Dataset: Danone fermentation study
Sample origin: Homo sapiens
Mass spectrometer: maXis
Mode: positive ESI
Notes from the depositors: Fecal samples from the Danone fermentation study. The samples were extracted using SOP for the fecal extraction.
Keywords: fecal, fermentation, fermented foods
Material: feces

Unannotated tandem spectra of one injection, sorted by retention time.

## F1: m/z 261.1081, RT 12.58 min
{261.1116 100 | 209.0710 10 | 238.9378 9 | 105.0323 7 | 168.9767 7 | 201.0833 6 | 237.9442 6 | 207.0921 5 | 258.9420 5 | 259.0786 5 | 176.9863 5 | 179.1017 5 | 176.9173 5 | 214.9283 5 | 215.0249 5}

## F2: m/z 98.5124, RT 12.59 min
{87.0042 100 | 96.0090 61 | 90.9478 13 | 86.0055 10 | 95.9871 10 | 96.0380 9 | 88.0232 7}

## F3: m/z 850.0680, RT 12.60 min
{807.9979 100 | 337.1024 22 | 809.0047 19 | 850.0617 19 | 694.0021 17 | 563.9573 16 | 471.9658 10 | 607.2535 9 | 554.4673 8 | 265.0141 8 | 675.9914 8 | 655.9702 7 | 272.9193 7 | 367.9354 7 | 807.8545 7 | 366.8224 6 | 475.7542 6 | 738.7412 6 | 225.9251 6 | 227.9583 6 | 313.8847 6 | 564.9696 6 | 675.6789 6 | 810.0219 6 | 586.9346 6 | 634.1005 6 | 812.4338 6 | 754.8424 6 | 158.1054 5 | 411.9456 5 | 501.7007 5 | 687.6882 5 | 751.7611 5 | 173.9922 5 | 246.9151 5 | 317.9312 5}

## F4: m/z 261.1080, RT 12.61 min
{261.1108 100 | 221.0956 18 | 228.8802 13 | 190.9616 10 | 168.9678 9 | 248.0491 9 | 247.0471 9 | 258.9190 8 | 219.9373 7 | 163.0696 6 | 159.0532 5 | 176.9419 5 | 218.9686 5 | 256.8957 5}

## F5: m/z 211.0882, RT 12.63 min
{149.0590 100 | 105.0345 54 | 150.0623 29 | 167.0643 11 | 108.9374 7 | 139.0751 7 | 151.1514 7 | 184.9290 6}

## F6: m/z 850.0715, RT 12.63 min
{807.9955 100 | 809.0018 33 | 676.9777 16 | 655.9715 12 | 175.9903 10 | 810.5583 10 | 583.9805 10 | 359.9434 10 | 391.9359 10 | 675.9688 10 | 163.0749 9 | 439.9919 9 | 451.9677 9 | 543.9722 9 | 660.7533 9 | 583.3768 9 | 360.9436 8 | 708.8810 8 | 337.0179 8 | 338.9172 8 | 215.0182 8 | 703.7838 8 | 149.0589 7 | 540.7396 7 | 651.8916 7 | 665.7545 7 | 281.1282 7 | 352.8395 7 | 532.7642 7 | 542.9587 7 | 710.1044 7 | 759.5884 7 | 436.8789 6 | 617.8051 6 | 706.1193 6 | 264.9229 6}

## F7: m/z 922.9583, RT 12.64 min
{789.9918 100 | 677.9770 77 | 565.9633 34 | 247.9330 29 | 321.9303 24 | 453.9521 17 | 678.9783 16 | 790.9844 15 | 341.9401 11 | 319.9339 10 | 545.9581 10 | 563.9680 9 | 245.9394 9 | 657.9733 8 | 655.9778 7 | 566.9479 7 | 299.9320 7 | 250.9166 7 | 433.9433 7 | 431.9490 7 | 339.9381 6 | 246.9177 6 | 248.9183 6 | 451.9493 5 | 342.9207 5}

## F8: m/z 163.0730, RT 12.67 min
{163.0767 100 | 105.0338 29}

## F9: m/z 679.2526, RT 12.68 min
{365.1365 100 | 337.1063 76 | 366.1378 29 | 338.1077 12 | 367.1415 10 | 407.7679 9 | 529.8430 9 | 365.0597 9 | 447.9147 8 | 555.9805 8 | 215.0205 8 | 216.0714 8 | 351.8319 8 | 637.8885 8 | 575.9249 7 | 427.2415 7 | 589.2513 7 | 271.0306 7 | 474.8709 7 | 544.8549 7 | 590.1305 7 | 149.0596 7 | 223.0405 6 | 396.2481 6 | 492.8828 6 | 392.0938 5 | 467.0215 5 | 622.9545 5 | 374.0487 5 | 664.6934 5 | 105.0312 5 | 239.9999 5 | 649.8033 5 | 562.0240 5 | 337.9086 4 | 351.4028 4}

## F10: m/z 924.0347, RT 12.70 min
{922.0099 100 | 789.9893 11 | 677.9749 8 | 247.9329 4 | 321.9308 4 | 565.9596 3}

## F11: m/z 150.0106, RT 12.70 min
{105.0356 100 | 150.0133 51 | 99.0045 11 | 100.8942 10 | 106.0332 9 | 113.9636 9 | 129.0354 9 | 133.9276 9 | 100.9305 9 | 140.9469 8 | 121.0108 7 | 130.9629 6}

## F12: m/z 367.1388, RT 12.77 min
{365.1357 100 | 367.1393 15 | 105.0359 9 | 303.8615 5 | 209.0782 5 | 365.0680 5 | 96.0527 4 | 330.9723 3 | 345.8728 3 | 89.0588 3 | 327.0515 3 | 318.8996 3 | 215.0256 3 | 274.8509 3 | 287.8511 3 | 339.2230 3 | 165.9904 3 | 291.9089 3 | 323.9016 3 | 115.0556 2 | 318.8814 2 | 178.9500 2}

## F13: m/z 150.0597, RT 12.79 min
{105.0330 100 | 150.0617 68 | 106.0370 27 | 117.0189 8 | 122.0192 8 | 105.9637 7 | 148.0742 6}

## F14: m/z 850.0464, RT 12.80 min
{808.0019 100 | 338.1119 12 | 807.9365 12 | 694.8054 11 | 378.3616 10 | 421.8798 10 | 675.9685 10 | 424.8716 9 | 637.3488 9 | 481.8058 8 | 525.7388 8 | 641.9011 8 | 800.4729 8 | 635.9672 7 | 809.0267 7 | 848.3096 7 | 232.9146 7 | 630.9261 7 | 534.8501 6 | 365.1340 6 | 518.6957 6 | 715.4875 6 | 669.8670 6 | 693.9872 6 | 809.9982 6 | 452.7872 6 | 709.8939 6 | 790.1732 6 | 638.7117 5 | 707.6143 5 | 702.2899 5 | 808.3439 5 | 490.9900 5 | 678.6375 5 | 742.6679 5 | 324.8458 4}

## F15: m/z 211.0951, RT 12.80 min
{149.0595 100 | 105.0343 50 | 150.0646 11 | 170.9131 4 | 167.9338 4 | 183.9518 4 | 186.9346 4 | 95.0487 4 | 84.9535 3 | 106.0484 3 | 99.1179 3 | 188.9296 3}

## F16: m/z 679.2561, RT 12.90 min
{365.1343 100 | 366.1407 63 | 337.1043 60 | 338.1127 11 | 468.3197 10 | 614.9345 9 | 339.1135 9 | 553.9518 8 | 485.1005 7 | 498.9354 7 | 594.8273 7 | 620.7336 7 | 577.4660 6 | 590.8065 6 | 242.9901 6 | 476.9931 6 | 482.9392 6 | 312.8727 5 | 472.9470 5 | 358.8486 5 | 402.8258 5 | 484.9846 5 | 573.7889 5 | 367.1498 5 | 547.5648 5 | 219.0354 5 | 536.8306 5 | 591.1911 5 | 358.0974 4 | 337.0160 4 | 399.7705 4 | 482.4752 4 | 518.7457 4 | 638.0427 4 | 573.0454 4 | 579.7115 4}

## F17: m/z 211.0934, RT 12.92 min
{149.0611 100 | 105.0333 19 | 99.0434 15 | 153.0598 8 | 179.0491 5 | 143.9963 4 | 168.9429 4 | 106.0274 4 | 202.8684 3}

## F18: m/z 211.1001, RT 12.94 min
{149.0584 100 | 105.0329 44 | 143.9996 10 | 95.0617 9 | 194.0216 9 | 135.1155 8 | 162.0095 8 | 211.1018 8 | 95.0526 8 | 149.1307 8 | 149.0362 7 | 195.1193 7 | 188.9110 6 | 150.0634 6 | 191.0692 6 | 207.9454 6 | 180.8838 5 | 136.9294 5 | 141.0538 5 | 151.0653 5 | 123.0316 4}

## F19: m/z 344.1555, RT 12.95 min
{163.0756 100 | 105.0331 30 | 164.0794 12 | 169.0114 5 | 149.0677 4 | 190.9600 4 | 229.0376 4 | 181.9773 4 | 165.0799 3 | 150.0583 3 | 241.1077 3 | 181.0898 2}

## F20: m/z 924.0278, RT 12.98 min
{922.0101 100 | 789.9884 10 | 677.9805 6 | 565.9626 5 | 321.9289 3 | 247.9332 3 | 924.0140 3}

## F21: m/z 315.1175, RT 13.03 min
{149.0597 100 | 105.0339 15 | 150.0633 10}
